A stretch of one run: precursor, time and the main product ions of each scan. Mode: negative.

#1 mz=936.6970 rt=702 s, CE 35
346.9728 999
886.8769 977
446.2382 966
676.9304 921
257.2412 912
628.0182 903
676.5609 867
435.2213 846
242.9416 844
141.9985 832
173.8974 739
152.8611 723
118.0640 616
109.1257 541

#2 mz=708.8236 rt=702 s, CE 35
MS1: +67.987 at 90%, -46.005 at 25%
174.9564 999
164.9274 803
292.2873 404
310.9302 380
191.8625 368
469.7643 366
478.0776 344
129.9626 331
224.1802 298

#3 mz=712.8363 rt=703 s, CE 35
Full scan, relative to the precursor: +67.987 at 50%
304.9144 999
174.9562 518
372.9022 280
125.9971 122
329.0262 120
563.9332 116
277.8492 113
163.0154 109
153.0619 102

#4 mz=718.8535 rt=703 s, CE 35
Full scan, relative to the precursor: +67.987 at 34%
174.9563 999
242.9437 630
378.9189 476
310.9306 322
83.0039 238
106.9215 236
182.9737 230
466.1650 230
501.7802 228
127.0685 213
246.9288 205

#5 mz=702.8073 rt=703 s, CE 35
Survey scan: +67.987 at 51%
294.8847 999
304.9134 904
430.8592 864
605.9388 553
321.8327 541
174.9560 519
556.9411 473
164.9270 466
236.8508 462
523.3538 405
207.8864 403

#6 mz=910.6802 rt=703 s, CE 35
259.7533 999
368.4538 994
338.4005 964
356.1053 930
155.8797 839
167.1306 839
184.2072 826
177.9868 818
120.0708 782
168.1091 777
136.8312 770
133.8985 755
103.9501 567

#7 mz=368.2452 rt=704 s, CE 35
324.0917 999
296.0970 566
128.9158 261
153.0623 253
142.8468 248

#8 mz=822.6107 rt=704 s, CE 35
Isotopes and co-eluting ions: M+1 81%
334.8694 999
527.4785 992
259.1250 961
674.5986 884
318.6962 855
208.2609 850
226.9501 848
136.9112 680
125.0834 674
106.9218 604
132.8719 591

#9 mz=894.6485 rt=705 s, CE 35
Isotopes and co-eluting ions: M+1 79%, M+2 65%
774.6429 999
445.3932 988
549.1641 937
225.8596 897
489.4929 840
258.1879 796
195.8166 776
169.8437 737
211.0670 689
183.9020 653
169.1878 627
142.8484 593
122.1273 562
129.1508 549
106.9713 521
101.9746 480

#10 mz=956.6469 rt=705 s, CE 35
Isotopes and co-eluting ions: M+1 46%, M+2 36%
910.6465 999
778.5425 575
820.5837 243
777.5464 194
760.9649 129
819.8168 117
667.7280 103
563.1307 101
454.7291 94
120.0540 67

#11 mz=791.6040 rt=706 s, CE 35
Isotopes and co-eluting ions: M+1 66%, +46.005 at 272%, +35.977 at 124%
655.5495 999
745.5998 515
627.5198 232
699.5548 130
642.8847 92
515.8198 89
170.8053 82
198.1503 76
209.9455 75
162.1573 73
145.1567 67
124.9931 60
133.0117 59
95.0077 46
96.8776 45

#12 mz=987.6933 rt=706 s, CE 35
941.7802 999
819.5826 76
687.4858 44
891.5275 39
112.9848 37
579.6750 35
345.7567 33
404.2446 32
361.7170 30
175.9330 30
226.0013 29
195.1624 28
181.1785 27
208.0794 26
123.8361 25
137.1285 22
109.8650 21
113.9816 21

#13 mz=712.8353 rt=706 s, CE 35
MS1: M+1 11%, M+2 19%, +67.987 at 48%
304.9147 999
174.9563 517
372.9013 142
440.8862 138
451.8298 127
646.8322 120
643.7362 115
82.9395 113
243.0870 103
221.1884 100

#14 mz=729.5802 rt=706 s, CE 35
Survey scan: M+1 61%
729.5855 999
285.0459 45
596.2233 45
277.7305 44
364.7295 43
187.8200 42
226.8527 40
89.9169 40
144.1025 39

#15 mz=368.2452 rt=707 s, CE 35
324.0919 999
224.0759 454
296.0975 313
64.0524 231
72.0063 216
161.9992 213
182.0714 212

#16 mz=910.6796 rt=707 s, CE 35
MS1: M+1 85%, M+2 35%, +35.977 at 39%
844.3596 999
670.0140 964
335.7534 880
524.1788 862
648.1394 841
254.8748 824
814.2284 814
489.6768 809
801.4186 794
663.2408 793
212.8863 679

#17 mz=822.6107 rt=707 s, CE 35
410.6700 999
518.7995 905
372.2143 902
634.7104 886
144.9128 651
107.9667 582
111.0580 512
100.9344 481
98.1376 450

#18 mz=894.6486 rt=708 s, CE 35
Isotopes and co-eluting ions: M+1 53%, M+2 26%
326.0376 999
693.8533 854
284.1047 850
185.1431 784
177.1258 711
128.9061 674
101.9896 517
108.0486 507

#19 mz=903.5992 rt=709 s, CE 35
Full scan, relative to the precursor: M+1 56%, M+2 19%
306.2153 999
186.8087 987
300.0102 945
558.2120 945
237.7966 892
337.8391 884
332.0309 855
118.8449 679
124.8942 624
113.9656 592
115.9113 520
111.0329 513
93.1118 473

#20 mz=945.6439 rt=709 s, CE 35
112.9849 999
451.4702 854
272.8365 677
285.2957 643
316.1127 599
746.0868 579
220.1483 543
338.2803 540
205.0179 540
242.1335 482
126.0535 467
133.9267 409
121.9584 347

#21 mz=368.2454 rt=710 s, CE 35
324.0918 999
224.0761 885
296.0964 538
229.9102 392
164.0756 383
138.8157 345

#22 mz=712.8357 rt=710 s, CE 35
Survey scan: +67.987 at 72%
304.9148 999
174.9563 860
440.8877 290
372.9008 205
668.0292 163
338.3119 141
622.0480 132
405.7681 130
287.1821 127

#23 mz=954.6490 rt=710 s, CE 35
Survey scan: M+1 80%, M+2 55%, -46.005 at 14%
910.6447 999
778.5407 389
820.5846 282
579.6329 115
558.6752 108
846.6234 108
307.9086 104
720.2053 104
549.9078 100
613.5836 99
421.8914 98
318.7388 94
218.9574 93
178.9612 88
211.1972 81
127.0970 64

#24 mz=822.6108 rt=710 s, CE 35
784.9022 999
519.5646 991
265.0380 867
306.7023 811
190.9758 760
142.8614 704
120.9544 621
88.1022 456

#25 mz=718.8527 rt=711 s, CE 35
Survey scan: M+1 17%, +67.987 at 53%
174.9563 999
242.9438 500
378.9198 494
310.9313 391
373.6565 202
176.9773 178
393.3083 177
498.8442 175
155.8820 169
112.0601 164

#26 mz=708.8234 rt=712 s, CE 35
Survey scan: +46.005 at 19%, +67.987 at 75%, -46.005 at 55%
164.9271 999
368.8901 804
232.9142 792
174.9557 745
82.0372 449
112.9860 446
93.9843 414
170.0355 413
202.1610 393
190.0159 389

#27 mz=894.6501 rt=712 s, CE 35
858.9254 999
399.3822 943
388.9277 762
144.0232 718
237.1485 612
102.9370 574
131.0883 548
110.8942 463
109.1378 416
102.9828 398

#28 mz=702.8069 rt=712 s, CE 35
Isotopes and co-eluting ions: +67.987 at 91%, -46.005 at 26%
304.9148 999
174.9562 757
294.8860 535
164.9274 503
430.8605 362
158.8241 304

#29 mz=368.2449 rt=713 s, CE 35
324.0914 999
296.0966 485
224.0757 408
297.2998 264
221.1657 230

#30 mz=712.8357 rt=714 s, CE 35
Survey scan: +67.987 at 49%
304.9146 999
174.9565 679
372.9016 345
440.8904 190
344.8293 139
544.1679 136
498.3354 136
447.2112 135
620.8514 133
407.6776 131
312.9252 130
352.2546 123
608.4083 121
97.0752 118
331.2791 116
241.0429 115
107.9225 111

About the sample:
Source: Homo sapiens
Instrument: Obitrap ID-X Tribrid
Method: HILIC, negative ESI, metabolomics
Time: 790 days post-mortem
Material: tibial bone
Decomposition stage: Skeletonised
Clinical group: deceased body donor
Project: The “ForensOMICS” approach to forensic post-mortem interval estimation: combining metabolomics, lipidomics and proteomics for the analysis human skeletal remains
